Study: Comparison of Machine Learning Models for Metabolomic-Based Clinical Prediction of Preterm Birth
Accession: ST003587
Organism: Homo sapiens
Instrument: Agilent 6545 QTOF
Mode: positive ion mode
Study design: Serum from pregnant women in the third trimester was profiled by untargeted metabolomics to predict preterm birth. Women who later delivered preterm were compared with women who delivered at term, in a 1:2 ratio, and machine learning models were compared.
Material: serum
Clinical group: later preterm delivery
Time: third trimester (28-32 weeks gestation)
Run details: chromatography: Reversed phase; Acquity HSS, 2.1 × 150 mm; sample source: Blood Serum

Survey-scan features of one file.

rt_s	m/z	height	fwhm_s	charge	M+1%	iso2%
427	579.369	4.5e2	9	-	-	-
427	311.182	3.1e2	3	-	-	-
428	253.177	5.0e2	3	-	-	-
428	265.141	3.9e2	11	-	-	-
428	214.917	2.8e2	1	-	-	-
428	263.124	3.5e2	4	-	-	-
429	667.422	5.1e2	10	-	-	-
429	381.187	3.0e2	9	-	-	-
429	341.193	6.7e2	4	-	-	-
429	490.298	4.4e2	6	-	-	-
429	423.198	2.7e2	3	-	-	-
430	367.218	5.8e2	9	-	-	-
430	433.259	5.7e2	9	-	-	-
430	145.065	5.0e2	2	-	-	-
430	411.245	7.2e2	10	-	-	-
430	389.232	6.1e2	8	-	-	-
430	142.041	3.6e2	2	-	-	-
430	711.448	3.3e2	6	-	-	-
430	292.188	3.2e2	2	-	-	-
431	157.070	7.7e2	4	-	-	-
431	328.096	3.1e2	2	-	-	-
431	359.137	3.6e2	2	-	-	-
431	239.163	3.2e2	2	-	-	-
431	209.115	3.1e2	2	-	-	-
431	313.132	9.7e2	3	-	-	-
431	329.103	3.0e2	2	-	-	-
432	373.219	5.7e2	6	-	-	-
432	227.059	3.3e2	2	-	-	-
432	86.517	2.5e2	2	-	-	-
432	455.271	5.8e2	9	-	-	-
432	263.161	5.1e2	6	-	-	-
432	311.145	3.3e2	8	-	-	-
432	158.153	6.1e2	5	-	-	-
432	254.247	3.0e2	4	-	-	-
432	301.199	2.9e2	1	-	-	-
433	477.285	4.8e2	9	-	-	-
433	105.954	3.2e2	4	-	-	-
433	61.508	4.8e2	22	-	-	-
433	118.943	3.2e2	4	-	-	-
433	499.297	3.5e2	8	-	-	-
434	74.974	2.9e2	2	-	-	-
435	369.187	4.2e2	6	-	-	-
435	320.100	4.7e2	3	-	-	-
435	150.072	4.0e2	2	-	-	-
435	172.028	3.1e2	2	-	-	-
436	238.133	1.1e3	3	-	-	-
436	170.083	6.9e2	4	-	-	-
436	127.111	6.0e2	3	-	-	-
436	188.000	5.9e2	4	-	-	-
436	291.156	4.3e2	8	-	-	-
436	145.122	3.7e2	2	-	-	-
436	327.140	8.0e2	7	-	-	-
436	219.159	6.7e2	3	-	-	-
436	167.143	4.9e2	3	-	-	-
436	105.033	4.1e2	6	-	-	-
436	241.140	1.1e3	5	-	-	-
436	131.001	9.4e2	4	-	-	-
437	345.223	4.9e2	11	-	-	-
437	309.166	3.9e2	9	-	-	-
437	209.114	6.4e2	3	-	-	-
438	445.276	4.7e2	7	-	-	-
439	389.249	7.3e2	10	-	-	-
439	265.177	6.3e2	8	-	-	-
439	105.954	4.2e2	9	-	-	-
439	69.515	3.0e2	2	-	-	-
439	433.275	5.6e2	10	-	-	-
439	112.966	3.5e2	11	-	-	-
439	86.517	3.0e2	4	-	-	-
440	121.966	2.7e2	3	-	-	-
440	213.146	1.1e3	4	-	-	-
441	351.177	3.2e2	3	-	-	-
441	323.080	5.4e2	4	-	-	-
441	167.143	4.4e2	4	-	-	-
441	95.049	3.6e2	2	-	-	-
441	105.033	7.8e2	4	-	-	-
441	185.154	4.2e2	7	-	-	-
441	277.083	3.3e2	3	-	-	-
441	117.091	3.2e2	2	-	-	-
441	124.088	2.7e2	6	-	-	-
442	159.554	1.1e3	4	-	-	-
442	499.229	9.8e2	3	-	-	-
442	88.509	4.0e2	15	-	-	-
442	477.301	3.4e2	6	-	-	-
442	111.968	3.6e2	3	-	-	-
442	317.279	3.6e2	4	-	-	-
442	122.097	3.0e2	4	-	-	-
443	243.055	3.2e2	1	-	-	-
443	74.975	3.1e2	2	-	-	-
443	158.154	2.4e2	2	-	-	-
444	296.255	1.1e3	3	-	-	-
444	369.187	3.8e2	8	-	-	-
444	87.044	3.3e2	2	-	-	-
444	80.993	3.2e2	3	-	-	-
444	205.143	5.5e2	3	-	-	-
445	311.181	2.4e2	2	-	-	-
445	304.114	1.0e3	5	-	-	-
445	149.012	8.7e2	5	-	-	-
445	299.145	4.4e2	4	-	-	-
445	351.176	3.5e2	3	-	-	-
445	293.082	3.3e2	4	-	-	-
445	266.173	3.0e2	3	-	-	-
446	318.075	1.1e3	5	-	-	-
446	145.122	1.0e3	4	-	-	-
446	251.125	8.5e2	4	-	-	-
446	319.082	6.8e2	4	-	-	-
446	240.129	6.7e2	3	-	-	-
446	249.146	5.6e2	9	-	-	-
446	275.117	5.3e2	2	-	-	-
446	325.093	4.7e2	3	-	-	-
446	257.106	4.4e2	4	-	-	-
446	112.991	3.5e2	4	-	-	-
446	90.976	3.1e2	5	-	-	-
446	538.252	1.2e3	3	1	23	-
446	309.128	1.1e3	3	-	-	-
446	459.292	1.1e3	4	-	-	-
446	371.097	8.8e2	4	-	-	-
446	511.233	7.1e2	3	-	-	-
446	129.057	6.7e2	5	-	-	-
446	230.144	6.5e2	4	-	-	-
446	109.100	5.9e2	5	-	-	-
446	301.284	5.6e2	4	-	-	-
446	461.268	5.2e2	2	-	-	-
446	248.117	5.1e2	3	-	-	-
446	355.195	4.5e2	2	-	-	-
446	290.081	4.5e2	4	-	-	-
446	339.219	4.5e2	1	-	-	-
446	365.124	3.6e2	3	-	-	-
446	247.123	6.1e2	3	-	-	-
446	237.109	4.5e2	4	-	-	-
446	190.001	4.5e2	4	-	-	-
446	151.567	3.3e2	3	-	-	-
446	378.059	2.9e2	4	-	-	-
447	57.069	9.0e2	4	-	-	-
447	388.088	4.8e2	4	-	-	-
447	481.274	4.0e2	2	-	-	-
447	349.204	3.3e2	1	-	-	-
447	86.517	3.2e2	6	-	-	-
447	172.028	7.9e2	6	-	-	-
447	293.172	6.2e2	8	-	-	-
447	284.155	4.9e2	3	-	-	-
447	313.096	4.8e2	3	-	-	-
447	307.151	4.0e2	8	-	-	-
447	309.166	4.4e2	8	-	-	-
447	321.104	2.6e2	3	-	-	-
447	118.943	2.5e2	3	-	-	-
448	245.115	4.9e2	3	-	-	-
448	367.172	3.2e2	4	-	-	-
448	281.134	4.9e2	5	-	-	-
448	279.156	4.1e2	5	-	-	-
448	235.129	3.6e2	4	-	-	-
448	175.079	4.8e2	6	-	-	-
449	313.197	4.3e2	5	-	-	-
449	293.136	3.7e2	7	-	-	-
450	385.182	5.4e2	9	-	-	-
450	237.146	7.5e2	5	-	-	-
451	311.145	4.0e2	12	-	-	-
451	90.976	2.9e2	3	-	-	-
452	211.131	7.9e2	4	-	-	-
452	122.097	2.9e2	4	-	-	-
452	226.951	2.8e2	2	-	-	-
452	80.992	2.8e2	3	-	-	-
453	462.279	6.7e2	9	2	47	-
453	337.162	3.7e2	2	-	-	-
453	86.517	3.6e2	5	-	-	-
453	943.988	2.7e2	2	-	-	-
454	407.203	9.2e2	4	-	-	-
454	528.318	4.2e2	8	-	-	-
454	293.136	2.7e2	2	-	-	-
454	440.266	6.4e2	9	2	43	-
454	128.951	5.3e2	154	-	-	-
454	418.754	2.9e2	4	-	-	-
454	396.240	5.4e2	8	-	-	-
454	484.292	5.1e2	11	2	88	-
455	69.515	2.9e2	5	-	-	-
455	418.253	6.3e2	11	-	-	-
455	272.257	5.0e2	4	-	-	-
455	506.305	4.5e2	10	-	-	-
455	572.345	3.0e2	5	-	-	-
456	158.154	7.8e2	3	-	-	-
456	681.437	3.1e2	2	-	-	-
456	122.097	4.1e2	10	-	-	-
456	458.289	3.8e2	2	-	-	-
456	550.331	3.6e2	6	-	-	-
456	56.964	2.6e2	2	-	-	-
457	302.214	6.0e2	3	-	-	-
457	239.125	3.3e2	2	-	-	-
457	311.181	3.3e2	3	-	-	-
457	374.226	3.5e2	7	-	-	-
457	120.980	4.5e2	16	-	-	-
457	105.954	3.5e2	8	-	-	-
457	637.411	3.0e2	2	-	-	-
458	99.003	5.8e2	78	-	-	-
458	219.898	3.3e2	9	-	-	-
459	69.515	4.2e2	5	-	-	-
459	74.975	3.4e2	6	-	-	-
460	340.283	4.7e2	2	-	-	-
460	943.988	2.7e2	5	-	-	-
460	548.339	4.2e2	5	-	-	-
460	80.993	3.1e2	9	-	-	-
461	286.142	4.7e2	3	-	-	-
461	385.182	4.1e2	4	-	-	-
461	117.935	3.0e2	2	-	-	-
461	119.960	7.6e2	96	-	-	-
461	112.966	3.8e2	18	-	-	-
461	277.140	3.9e2	3	-	-	-
461	315.215	2.8e2	2	-	-	-
462	90.976	3.4e2	6	-	-	-
463	203.104	4.8e2	4	-	-	-
463	252.183	3.9e2	5	-	-	-
463	285.258	3.6e2	2	-	-	-
463	206.117	3.5e2	2	-	-	-
463	279.156	6.0e2	6	-	-	-
463	61.508	4.4e2	17	-	-	-
464	237.146	5.8e2	4	-	-	-
464	208.134	4.8e2	4	-	-	-
464	97.008	3.9e2	30	-	-	-
465	271.189	3.9e2	1	-	-	-
465	207.135	3.6e2	3	-	-	-
465	351.177	8.2e2	5	-	-	-
465	451.229	9.4e2	3	-	-	-
465	321.146	3.2e2	2	-	-	-
466	180.102	4.7e2	4	-	-	-
466	118.943	2.5e2	2	-	-	-
466	56.964	2.9e2	2	-	-	-
467	265.177	3.5e2	12	-	-	-
467	263.161	1.0e3	9	-	-	-
467	255.167	3.6e2	3	-	-	-
468	61.508	4.8e2	44	-	-	-
468	214.917	2.4e2	3	-	-	-
469	172.169	4.8e2	4	-	-	-
469	943.988	3.1e2	8	-	-	-
469	120.980	4.2e2	23	-	-	-
469	184.986	2.6e2	3	-	-	-
470	349.197	1.1e3	4	-	-	-
470	405.188	3.7e2	3	-	-	-
470	281.171	4.1e2	6	-	-	-
470	80.993	3.1e2	4	-	-	-
471	180.136	1.0e3	4	-	-	-
471	242.284	4.2e2	3	-	-	-
471	214.253	3.4e2	5	-	-	-
471	251.125	2.7e2	3	-	-	-
472	253.177	9.9e2	3	-	-	-
472	431.260	4.5e2	6	-	-	-
472	413.135	2.6e2	4	-	-	-
473	579.362	3.9e2	7	-	-	-
473	74.975	3.2e2	4	-	-	-
473	255.167	3.1e2	2	-	-	-
473	142.976	2.7e2	3	-	-	-
474	340.284	4.4e2	6	-	-	-
474	304.284	3.3e2	2	-	-	-
474	535.336	4.7e2	10	-	-	-
475	207.135	3.2e2	4	-	-	-
475	943.988	2.9e2	6	-	-	-
475	491.314	6.2e2	5	-	-	-
475	295.151	3.8e2	4	-	-	-
476	135.946	1.0e3	118	-	-	-
476	513.313	4.5e2	9	-	-	-
476	219.898	3.2e2	3	-	-	-
476	503.318	4.0e2	8	-	-	-
477	258.534	4.9e2	2	-	-	-
477	459.069	4.7e2	4	-	-	-
477	69.515	3.6e2	2	-	-	-
477	198.974	3.2e2	2	-	-	-
477	239.162	8.4e2	4	-	-	-
477	138.006	6.6e2	4	-	-	-
477	179.014	6.0e2	4	-	-	-
477	150.016	5.8e2	4	-	-	-
477	302.999	5.8e2	4	-	-	-
477	147.011	5.3e2	4	-	-	-
477	236.073	4.1e2	3	-	-	-
477	90.976	3.6e2	20	-	-	-
477	95.049	2.8e2	3	-	-	-
477	219.048	1.1e3	4	-	-	-
477	447.289	8.4e2	11	-	-	-
477	238.021	7.5e2	2	-	-	-
477	469.287	5.0e2	11	2	54	-
477	359.239	4.2e2	5	-	-	-
477	557.339	4.0e2	6	-	-	-
477	117.935	2.9e2	11	-	-	-
478	171.027	2.9e2	2	-	-	-
478	513.815	3.4e2	2	-	-	-
479	403.265	8.1e2	10	-	-	-
479	367.211	2.8e2	2	-	-	-
479	277.177	4.3e2	17	-	-	-
479	369.187	2.8e2	3	-	-	-
480	425.260	3.6e2	10	-	-	-
480	172.169	7.4e2	5	-	-	-
480	385.221	3.5e2	2	-	-	-
481	277.141	4.5e2	8	-	-	-
481	249.146	9.0e2	10	-	-	-
483	221.151	1.1e3	9	-	-	-
483	265.104	3.7e2	4	-	-	-
483	247.130	4.8e2	4	-	-	-
483	105.934	2.9e2	2	-	-	-
484	80.993	3.1e2	10	-	-	-
484	223.130	6.6e2	5	-	-	-
485	261.110	3.6e2	2	-	-	-
486	89.940	4.5e2	130	-	-	-
486	321.145	4.1e2	2	-	-	-
486	367.210	2.8e2	2	-	-	-
487	307.187	5.1e2	3	-	-	-
487	214.918	2.9e2	3	-	-	-
487	112.967	4.5e2	71	-	-	-
487	293.172	2.8e2	7	-	-	-
488	265.104	4.0e2	6	-	-	-
490	369.224	3.8e2	3	-	-	-
490	101.949	5.1e2	117	-	-	-
490	305.171	2.8e2	3	-	-	-
490	142.976	2.7e2	3	-	-	-
491	268.264	3.0e2	2	-	-	-
491	299.182	7.0e2	4	-	-	-
492	69.994	3.0e2	4	-	-	-
492	472.301	5.1e2	3	-	-	-
492	56.964	2.9e2	3	-	-	-
492	297.167	5.4e2	6	-	-	-
493	219.135	6.2e2	5	-	-	-
494	88.509	2.6e2	3	-	-	-
495	120.980	4.0e2	37	-	-	-
495	121.966	2.8e2	4	-	-	-
495	56.964	2.4e2	3	-	-	-
496	387.179	5.3e2	4	-	-	-
496	564.348	4.9e2	9	-	-	-
496	405.187	4.9e2	4	-	-	-
496	404.206	3.6e2	2	-	-	-
496	184.986	3.5e2	15	-	-	-
496	425.135	4.8e2	4	-	-	-
497	258.279	5.0e2	5	-	-	-
497	586.359	3.6e2	5	-	-	-
497	72.937	3.4e2	2	-	-	-
497	608.374	2.4e2	4	-	-	-
497	351.215	9.3e2	4	-	-	-
498	392.212	1.0e3	3	-	-	-
498	295.152	3.1e2	2	-	-	-
498	90.976	3.9e2	23	-	-	-
498	303.216	3.1e2	3	-	-	-
498	92.504	3.1e2	4	-	-	-
498	158.154	2.9e2	4	-	-	-
499	299.146	3.0e2	1	-	-	-
499	253.177	4.9e2	6	-	-	-
499	498.308	4.1e2	10	-	-	-
499	97.008	3.4e2	6	-	-	-
500	72.937	3.5e2	6	-	-	-
500	280.189	6.5e2	5	-	-	-
500	74.975	2.8e2	5	-	-	-
501	542.334	3.7e2	5	-	-	-
501	143.959	3.0e2	4	-	-	-
501	214.918	2.4e2	3	-	-	-
501	275.161	6.9e2	12	-	-	-
501	520.321	4.0e2	8	-	-	-
502	97.008	3.9e2	3	-	-	-
502	412.320	5.8e2	5	-	-	-
502	254.120	5.6e2	3	-	-	-
503	279.193	5.1e2	10	-	-	-
503	311.146	4.9e2	11	-	-	-
503	255.156	4.6e2	3	-	-	-
503	232.590	2.9e2	2	-	-	-
503	263.161	9.9e2	5	-	-	-
503	453.178	4.5e2	3	-	-	-
503	233.589	3.7e2	2	-	-	-
503	224.604	8.7e2	4	2	28	-
503	759.426	7.1e2	2	-	-	-
503	407.182	6.8e2	3	-	-	-
504	339.153	5.8e2	4	-	-	-
504	476.295	4.1e2	9	-	-	-
504	221.117	3.0e2	2	-	-	-
504	178.581	6.9e2	4	-	-	-
504	262.144	6.2e2	4	-	-	-
504	450.320	4.8e2	3	-	-	-
504	199.093	3.4e2	2	-	-	-
504	637.411	3.3e2	9	-	-	-
504	80.993	3.1e2	7	-	-	-
504	367.172	6.5e2	4	-	-	-
504	472.302	4.1e2	3	-	-	-
504	351.146	4.0e2	3	-	-	-
505	307.048	5.9e2	4	-	-	-
505	531.219	5.2e2	3	-	-	-
505	172.051	4.9e2	3	-	-	-
505	467.166	4.4e2	3	-	-	-
505	347.182	3.0e2	2	-	-	-
505	269.172	5.7e2	4	-	-	-
506	549.359	5.4e2	13	-	-	-
506	142.976	3.3e2	2	-	-	-
506	593.385	4.2e2	13	-	-	-
506	454.282	3.2e2	4	-	-	-
508	437.192	5.9e2	4	-	-	-
509	56.964	3.0e2	4	-	-	-
509	333.202	1.2e3	3	-	-	-
509	143.959	2.8e2	3	-	-	-
510	505.333	8.4e2	10	-	-	-
510	489.301	3.9e2	4	-	-	-
510	219.175	3.6e2	3	-	-	-
511	80.993	2.9e2	4	-	-	-
511	97.007	3.4e2	3	-	-	-
511	561.359	3.2e2	6	-	-	-
511	339.177	3.1e2	2	-	-	-
512	461.307	9.2e2	11	-	-	-
512	363.177	5.0e2	5	-	-	-
512	72.937	2.8e2	4	-	-	-
512	209.154	1.2e3	4	-	-	-
512	231.136	5.9e2	4	-	-	-
